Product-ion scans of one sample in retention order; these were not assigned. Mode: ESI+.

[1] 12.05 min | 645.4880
mz,intensity
117.096,3
150.057,3
167.023,3
251.018,3
331.839,3
354.195,3
376.022,3
384.960,3
404.751,3
645.488,100

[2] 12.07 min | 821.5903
mz,intensity
132.078,11
184.072,64
185.075,11
186.077,11
336.150,9
461.272,9
504.808,8
632.023,8
634.582,8
821.591,100

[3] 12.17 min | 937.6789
mz,intensity
104.111,11
110.072,10
184.072,21
225.139,10
378.347,11
441.147,15
741.357,11
792.993,11
796.781,11
937.681,100

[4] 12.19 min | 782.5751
mz,intensity
146.983,100
184.075,54
577.524,27
578.526,13
599.507,55
600.507,23
723.499,47
724.502,16
725.504,7
782.575,63

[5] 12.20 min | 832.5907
mz,intensity
146.983,77
184.075,57
627.534,21
628.542,15
649.521,100
650.526,33
651.529,11
773.516,64
774.520,34
832.591,90

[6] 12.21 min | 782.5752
mz,intensity
146.983,100
184.075,48
577.524,29
578.529,11
599.505,45
600.511,16
601.513,6
723.500,42
724.503,19
782.574,62

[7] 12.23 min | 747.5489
mz,intensity
184.071,87
185.073,9
292.126,3
459.034,3
605.550,4
606.552,5
723.264,3
728.142,3
745.568,3
747.548,100

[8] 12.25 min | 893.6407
mz,intensity
156.113,6
184.072,8
305.971,5
309.276,5
357.895,5
496.190,5
607.661,5
629.407,5
782.601,5
893.642,100

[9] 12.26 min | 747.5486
mz,intensity
124.997,6
162.032,3
184.071,100
185.074,8
605.536,9
664.031,3
744.566,4
747.548,54

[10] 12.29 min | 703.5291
mz,intensity
157.008,7
165.983,7
184.070,100
184.105,10
185.072,12
313.270,11
337.194,8
338.186,7
563.537,7
703.521,95

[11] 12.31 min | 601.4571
mz,intensity
88.078,11
179.024,9
266.179,10
273.138,12
312.054,9
358.182,11
478.335,11
507.367,10
598.393,9
601.454,100

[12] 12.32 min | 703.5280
mz,intensity
184.017,4
184.071,80
239.238,5
311.262,4
313.281,6
338.190,6
339.186,4
406.338,7
529.247,6
703.526,100

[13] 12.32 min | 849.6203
mz,intensity
179.972,4
184.070,23
275.970,4
504.337,5
534.257,4
577.511,4
598.233,4
606.547,4
661.597,4
849.616,100

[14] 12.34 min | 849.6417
mz,intensity
129.131,5
146.985,8
184.077,7
194.172,5
284.010,6
504.354,5
506.371,5
661.623,5
730.420,6
849.642,100

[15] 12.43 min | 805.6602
mz,intensity
146.991,12
184.088,100
185.086,6
504.391,12
603.579,10
623.546,8
625.557,7
661.657,7
749.559,16
805.663,67

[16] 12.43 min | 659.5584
mz,intensity
184.087,14
256.994,12
273.136,14
303.115,12
314.175,12
331.275,14
368.222,13
479.376,12
483.236,12
659.554,100

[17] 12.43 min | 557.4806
mz,intensity
92.070,6
153.114,5
159.004,7
162.041,6
234.989,5
333.933,6
478.363,8
479.384,9
508.294,6
557.482,100

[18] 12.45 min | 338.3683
mz,intensity
95.092,50
97.109,81
114.101,53
135.129,100
139.122,58
149.145,66
156.150,50
303.326,58
321.341,65
338.368,96

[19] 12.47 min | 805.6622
mz,intensity
146.992,12
184.086,61
184.124,4
387.307,5
579.564,3
603.607,4
625.569,5
661.661,9
749.557,4
805.664,100

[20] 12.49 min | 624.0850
mz,intensity
394.002,4
414.009,3
416.005,3
456.026,3
476.033,4
478.031,5
540.052,14
558.063,5
622.082,100

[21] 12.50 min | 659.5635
mz,intensity
103.905,7
147.098,9
173.963,8
297.168,7
335.152,11
346.127,8
446.173,7
479.003,7
525.477,6
659.566,100

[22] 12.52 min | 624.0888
mz,intensity
394.004,5
456.026,4
476.035,3
478.031,6
540.052,13
558.064,5
622.083,100

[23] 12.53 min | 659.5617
mz,intensity
125.005,7
167.055,7
187.055,9
256.089,8
259.126,7
338.027,9
467.902,8
519.768,7
524.314,8
659.560,100

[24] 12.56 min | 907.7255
mz,intensity
115.077,7
184.086,9
283.035,11
284.035,10
306.002,21
307.002,10
338.042,7
517.548,9
603.589,7
907.727,100

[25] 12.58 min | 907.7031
mz,intensity
146.992,5
184.083,5
213.812,6
304.000,9
305.991,15
329.011,5
504.363,5
518.971,5
627.554,5
907.705,100

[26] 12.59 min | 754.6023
mz,intensity
133.105,23
135.123,28
146.989,70
184.082,98
363.302,100
364.307,66
392.303,24
573.514,26
574.505,32
697.509,31

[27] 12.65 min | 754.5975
mz,intensity
146.985,20
177.169,11
184.079,100
294.327,13
307.311,14
363.300,65
364.303,17
392.307,16
573.505,18
614.569,12

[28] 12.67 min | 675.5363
mz,intensity
184.077,6
247.183,3
263.243,3
321.252,21
337.285,6
355.296,4
377.276,13
378.281,4
673.543,5
675.536,100

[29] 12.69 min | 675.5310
mz,intensity
184.027,3
186.003,3
209.030,3
289.096,4
321.247,6
377.212,4
377.280,7
449.994,4
673.541,5
675.532,100

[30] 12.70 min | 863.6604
mz,intensity
184.074,36
284.300,8
360.036,7
522.530,8
599.507,8
603.542,10
605.552,7
625.535,8
725.588,9
863.662,100

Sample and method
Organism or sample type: Homo sapiens
Acquired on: maXis
Study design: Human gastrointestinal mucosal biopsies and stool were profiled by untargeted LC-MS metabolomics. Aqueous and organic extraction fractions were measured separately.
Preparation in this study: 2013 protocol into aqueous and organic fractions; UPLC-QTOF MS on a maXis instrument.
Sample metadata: material: gastrointestinal mucosal biopsy or stool; method: aqueous extract, maXis
Data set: Human dataset
Accession: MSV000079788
